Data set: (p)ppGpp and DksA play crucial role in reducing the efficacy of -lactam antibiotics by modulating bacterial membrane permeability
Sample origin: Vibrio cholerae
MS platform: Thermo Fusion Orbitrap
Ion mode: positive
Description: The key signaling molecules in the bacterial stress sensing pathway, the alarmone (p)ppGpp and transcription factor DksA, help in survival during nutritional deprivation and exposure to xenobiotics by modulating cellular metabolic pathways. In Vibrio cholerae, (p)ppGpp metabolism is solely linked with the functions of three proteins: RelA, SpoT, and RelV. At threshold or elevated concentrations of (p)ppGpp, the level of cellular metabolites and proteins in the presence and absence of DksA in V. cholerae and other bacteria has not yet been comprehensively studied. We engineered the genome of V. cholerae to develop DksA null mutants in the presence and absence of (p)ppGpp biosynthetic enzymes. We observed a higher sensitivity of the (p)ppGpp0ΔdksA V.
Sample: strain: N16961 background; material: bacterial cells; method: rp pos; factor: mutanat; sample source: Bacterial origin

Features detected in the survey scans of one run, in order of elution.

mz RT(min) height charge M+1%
342.726 11.48 1.4e4 - -
120.981 11.48 1.2e4 - -
525.479 11.48 1.1e4 - -
986.654 11.48 9.4e3 - -
429.198 11.48 8.1e3 - -
136.954 11.48 7.4e3 - -
712.512 11.51 2.8e4 1 36
715.001 11.51 2.2e4 2 74
673.481 11.51 2.0e4 1 48
152.969 11.51 1.9e4 - -
411.188 11.51 1.3e4 - -
708.975 11.51 1.2e4 - -
736.843 11.51 8.8e3 - -
882.571 11.51 7.8e3 - -
131.961 11.51 6.0e3 - -
695.486 11.55 3.3e4 1 43
565.567 11.55 1.7e4 1 40
774.528 11.55 1.6e4 - -
344.262 11.55 1.5e4 - -
722.167 11.55 1.3e4 - -
676.481 11.55 1.3e4 - -
750.536 11.55 8.8e3 - -
652.660 11.55 6.9e3 - -
349.707 11.55 6.4e3 - -
661.581 11.55 6.3e3 - -
519.139 11.55 6.0e3 - -
511.303 11.57 2.6e4 - -
493.293 11.57 1.9e4 - -
704.487 11.60 2.0e4 1 39
730.499 11.60 1.5e4 - -
766.559 11.60 1.2e4 1 69
708.472 11.60 1.2e4 - -
259.066 11.60 1.1e4 - -
717.698 11.60 9.8e3 - -
716.339 11.60 9.2e3 - -
729.998 11.60 8.8e3 - -
792.575 11.60 7.2e3 - -
214.113 11.60 6.9e3 - -
319.033 11.60 6.3e3 - -
711.452 11.63 2.1e4 - -
724.976 11.63 1.5e4 - -
716.285 11.63 1.5e4 1 44
660.577 11.63 1.4e4 - -
716.769 11.63 1.3e4 - -
553.369 11.63 1.2e4 - -
775.548 11.63 8.9e3 - -
759.222 11.63 7.5e3 - -
685.435 11.63 7.4e3 - -
103.006 11.63 4.7e3 - -
331.284 11.66 3.3e4 - -
348.311 11.66 2.1e4 - -
665.533 11.66 1.7e4 - -
281.048 11.66 1.1e4 - -
797.531 11.66 1.1e4 - -
421.329 11.66 9.2e3 - -
743.983 11.69 2.5e4 1 51
370.748 11.69 1.8e4 - -
552.353 11.69 1.8e4 - -
399.347 11.69 1.5e4 - -
464.373 11.69 1.2e4 - -
731.540 11.69 7.9e3 - -
747.981 11.69 7.3e3 2 117
716.721 11.69 6.5e3 - -
287.237 11.72 2.0e4 - -
475.237 11.72 1.6e4 - -
270.279 11.72 1.6e4 - -
429.240 11.72 1.4e4 - -
336.699 11.72 1.4e4 - -
772.518 11.72 1.0e4 - -
477.293 11.72 9.2e3 - -
478.354 11.72 6.2e3 - -
589.429 11.75 3.1e4 - -
628.499 11.75 2.7e4 - -
340.357 11.75 2.3e4 - -
663.454 11.75 2.2e4 1 49
721.649 11.75 2.2e4 - -
633.455 11.75 2.0e4 - -
672.526 11.75 1.6e4 - -
567.447 11.75 1.5e4 - -
371.250 11.75 1.4e4 - -
816.447 11.75 1.4e4 - -
677.481 11.75 1.3e4 - -
716.700 11.75 1.0e4 - -
712.445 11.75 9.3e3 - -
722.661 11.75 9.2e3 - -
313.199 11.75 8.1e3 - -
777.471 11.75 8.0e3 - -
729.512 11.75 6.9e3 - -
358.731 11.75 6.8e3 - -
378.747 11.78 3.5e4 - -
408.369 11.78 2.6e4 - -
379.735 11.78 2.6e4 2 51
479.394 11.78 2.5e4 - -
801.478 11.78 2.5e4 - -
416.745 11.78 2.4e4 2 44
521.457 11.78 2.3e4 1 44
419.715 11.78 2.3e4 2 57
738.988 11.78 2.1e4 - -
391.342 11.78 2.0e4 - -
706.502 11.78 2.0e4 1 51
